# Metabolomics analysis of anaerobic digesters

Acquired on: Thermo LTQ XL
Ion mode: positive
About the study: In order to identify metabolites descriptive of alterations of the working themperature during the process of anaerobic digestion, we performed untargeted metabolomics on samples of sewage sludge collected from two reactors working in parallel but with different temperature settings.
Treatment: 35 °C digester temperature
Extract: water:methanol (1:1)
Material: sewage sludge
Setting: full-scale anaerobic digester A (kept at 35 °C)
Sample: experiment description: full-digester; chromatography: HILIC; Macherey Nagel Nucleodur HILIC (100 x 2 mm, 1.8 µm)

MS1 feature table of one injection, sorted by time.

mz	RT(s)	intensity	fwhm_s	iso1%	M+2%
629.399	909	1.4e4	12	-	-
197.955	909	1.4e4	11	-	-
306.263	909	1.3e4	17	-	-
611.989	909	9.4e3	7	-	-
146.094	910	2.7e4	7	-	-
96.921	910	1.4e4	17	-	-
164.107	911	7.6e4	7	-	-
146.093	911	2.7e4	13	-	-
629.598	911	1.5e4	12	-	-
267.172	911	1.0e4	8	-	-
326.067	911	1.0e4	15	-	-
155.154	911	9.7e3	27	-	-
185.021	912	1.1e4	8	-	-
158.012	913	3.3e5	28	-	-
162.989	914	1.4e4	29	-	-
139.987	915	1.3e4	20	-	-
199.982	915	1.0e4	11	-	-
411.321	915	9.9e3	18	-	-
158.985	916	4.0e4	7	-	-
512.930	916	1.7e4	12	-	-
620.594	916	1.5e4	8	-	-
158.981	916	1.1e4	7	-	-
124.086	916	1.1e4	7	-	-
150.094	917	1.3e4	15	-	-
288.117	917	1.1e4	6	-	-
165.109	918	2.4e5	30	6	-
192.141	918	5.7e4	111	-	-
118.086	918	2.2e4	12	-	-
98.975	919	4.4e4	15	-	-
146.099	919	8.6e3	7	-	-
163.132	920	1.3e4	11	-	-
142.034	920	1.0e4	25	-	-
232.929	920	9.4e3	8	-	-
164.106	921	4.8e4	5	-	-
139.991	921	1.2e4	27	-	-
546.399	921	1.2e4	38	-	-
436.254	921	1.0e4	5	-	-
287.116	922	7.5e4	17	-	-
107.030	922	1.1e4	10	-	-
259.060	922	1.1e4	18	-	-
